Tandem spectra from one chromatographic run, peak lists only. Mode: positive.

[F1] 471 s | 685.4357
142.9497	48
164.0085	107
196.9911	65
521.4551	75
522.4604	71
543.4354	52
549.4855	61
641.4117	45
683.4348	44
685.4360	999

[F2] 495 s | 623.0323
125.9925	78
267.9451	66
269.9338	43
289.9450	65
290.9312	57
292.9263	43
331.9586	109
351.9629	50
393.9697	115
395.9617	48
413.9711	119
415.9697	150
455.9877	72
457.9871	113
475.9914	307
477.9899	417
540.0061	808
541.0079	102
558.0148	255
619.4464	45
620.4443	71
621.4230	60
623.0319	999

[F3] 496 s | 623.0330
168.0101	50
274.9307	46
287.9539	64
289.9436	63
329.9532	45
331.9521	99
333.9464	53
351.9580	113
353.9504	47
391.9758	56
393.9685	169
413.9674	71
414.9666	51
415.9742	148
416.9623	45
455.9897	202
457.9875	57
475.9925	250
477.9893	323
478.9916	52
540.0062	965
541.0062	180
558.0185	220
559.0153	81
619.4418	45
620.4442	108
623.0317	999

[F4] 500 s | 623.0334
107.9675	63
269.9383	66
287.9465	88
331.9545	167
351.9612	104
391.9803	131
393.9704	271
395.9655	66
413.9741	171
415.9734	136
416.9586	92
455.9889	199
457.9809	108
475.9920	193
477.9911	373
495.9980	62
540.0059	941
541.0098	99
558.0140	318
619.4433	83
620.4267	74
621.4454	93
623.0312	999

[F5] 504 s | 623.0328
274.9288	73
289.9400	69
393.9684	338
411.9971	61
413.9751	89
415.9743	135
455.9883	205
457.9801	68
475.9930	143
477.9911	422
540.0060	999
541.0121	125
558.0139	359
619.4371	89
620.4487	152
621.4363	83
623.0309	968

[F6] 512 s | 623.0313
107.9684	84
176.0654	112
268.9235	85
269.9353	89
289.9425	146
290.9296	105
311.9543	89
331.9539	81
354.9502	77
393.9678	216
413.9814	196
415.9785	113
457.9847	169
476.0030	186
477.9899	335
540.0081	966
541.0085	105
558.0201	349
619.4385	192
620.4413	204
621.4382	221
623.0298	999

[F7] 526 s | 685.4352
685.4343	999

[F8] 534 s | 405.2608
293.1361	104
405.2612	999

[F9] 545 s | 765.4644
195.0017	112
198.9747	706
216.9869	88
226.9500	50
487.2414	61
489.2639	69
509.2271	56
706.4400	109
707.4459	130
763.5268	212
765.4655	999

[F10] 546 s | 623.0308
107.9668	90
245.9356	58
289.9402	46
290.9302	44
311.9487	60
331.9559	115
349.9622	60
373.9663	62
393.9724	172
413.9741	75
415.9720	118
455.9850	204
457.9798	59
475.9973	123
477.9898	419
495.9921	56
540.0070	944
541.0075	103
558.0162	317
602.0291	51
620.4229	47
621.4213	67
623.0321	999

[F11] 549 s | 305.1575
303.1457	122
305.1564	999

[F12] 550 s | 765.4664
158.9618	38
195.0038	229
198.9750	538
216.9241	49
216.9818	92
218.9208	49
226.9494	127
301.2174	64
435.1797	65
487.2475	64
489.2500	39
509.2317	52
591.5289	116
592.5286	40
706.4413	139
763.5182	65
765.4677	999

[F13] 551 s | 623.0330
158.9639	100
184.8920	46
216.9255	96
226.9521	52
287.9497	39
289.9449	60
290.9290	43
331.9545	67
351.9596	86
352.8969	40
371.9679	51
393.9701	147
395.9629	42
411.9766	44
413.9771	177
415.9756	133
455.9900	166
457.9792	45
475.9960	255
476.9865	40
477.9876	393
478.9935	38
540.0062	895
541.0222	72
558.0167	247
559.0214	49
620.4366	54
623.0336	999

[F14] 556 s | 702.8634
90.9783	79
158.9650	304
184.0728	29
226.9518	999
227.9588	40
294.9377	56
362.9264	172
430.9153	52
563.5093	54

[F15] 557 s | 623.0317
289.9445	48
290.9316	44
331.9576	56
351.9618	94
393.9728	144
395.9673	54
413.9776	103
415.9704	130
455.9894	160
457.9802	40
475.9975	179
477.9883	300
478.9894	37
540.0057	843
541.0071	63
558.0168	269
623.0328	999

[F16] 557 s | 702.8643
81.0728	55
90.9787	155
158.9636	326
184.0730	201
195.0017	53
226.9522	999
227.9531	78
362.9236	229
430.9160	104
563.5037	364
564.5097	170

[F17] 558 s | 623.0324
245.9385	47
274.9359	43
287.9482	44
289.9413	49
290.9288	38
291.9369	38
329.9615	39
331.9533	119
349.9648	39
351.9597	68
353.9569	49
373.9649	53
393.9713	211
395.9676	44
413.9751	125
415.9736	186
455.9878	195
457.9853	53
475.9926	193
477.9891	337
478.9829	47
540.0051	999
541.0098	156
558.0166	313
559.0205	53
623.0314	920

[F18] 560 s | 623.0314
269.9386	47
287.9461	38
289.9442	55
329.9600	41
331.9542	116
351.9594	65
353.9566	38
393.9705	192
413.9774	122
415.9726	124
455.9890	123
457.9843	78
475.9943	188
477.9874	292
478.9880	39
540.0054	760
541.0083	100
558.0168	252
623.0320	999

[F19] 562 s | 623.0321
247.9333	35
269.9363	39
289.9432	58
331.9533	80
351.9595	67
353.9540	39
393.9714	208
395.9673	41
413.9753	93
415.9732	124
455.9880	118
457.9798	52
475.9925	207
477.9900	328
540.0065	814
541.0067	98
558.0156	300
623.0321	999

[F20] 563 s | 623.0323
125.9912	39
287.9478	38
289.9435	51
291.9378	38
331.9539	98
333.9447	38
351.9587	73
353.9564	47
393.9713	188
395.9670	44
413.9773	89
415.9719	121
455.9860	151
457.9827	66
475.9942	176
477.9897	316
478.9839	41
540.0061	999
541.0065	117
558.0178	332
559.0186	44
623.0319	972

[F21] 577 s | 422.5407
98.9754	172
131.0031	999
149.0135	775
167.0248	333
212.0106	122

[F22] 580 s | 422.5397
112.9922	191
131.0018	725
149.0119	999
167.0228	422

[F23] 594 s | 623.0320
287.9462	37
289.9438	56
331.9543	95
333.9508	35
351.9603	76
353.9559	43
393.9711	188
413.9759	103
415.9731	112
455.9870	136
457.9818	52
475.9935	179
477.9901	316
540.0062	827
541.0108	111
558.0163	278
623.0320	999

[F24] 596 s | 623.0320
289.9426	67
291.9397	38
331.9535	83
351.9597	77
353.9545	43
373.9663	39
393.9698	175
395.9667	40
413.9769	133
415.9735	126
455.9880	166
457.9847	43
475.9940	195
477.9899	319
478.9876	38
540.0058	896
541.0093	101
558.0157	283
623.0325	999

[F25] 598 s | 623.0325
289.9444	59
331.9527	107
351.9596	61
393.9716	171
395.9687	48
413.9769	131
415.9725	143
455.9885	165
457.9844	64
475.9941	184
477.9899	291
478.9888	43
540.0056	948
541.0090	101
558.0164	293
559.0204	40
623.0322	999

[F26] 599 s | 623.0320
287.9466	35
289.9436	65
290.9278	38
329.9586	37
331.9534	112
351.9609	78
353.9561	52
373.9661	36
393.9704	172
413.9766	103
415.9719	123
455.9879	168
457.9829	60
475.9937	200
477.9895	324
478.9896	43
540.0056	863
541.0089	91
558.0172	276
559.0236	37
623.0320	999

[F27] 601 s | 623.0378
125.9927	44
287.9505	40
289.9462	68
329.9621	39
331.9571	92
333.9534	39
351.9632	85
373.9676	41
393.9756	201
413.9818	136
415.9763	116
455.9921	193
457.9866	61
475.9980	213
477.9936	347
478.9960	43
540.0106	968
541.0123	113
558.0216	276
623.0383	999

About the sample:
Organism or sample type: Akkermansia muciniphila
Instrument: impact HD
Sample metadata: extract: methanol-water (4:1)
Data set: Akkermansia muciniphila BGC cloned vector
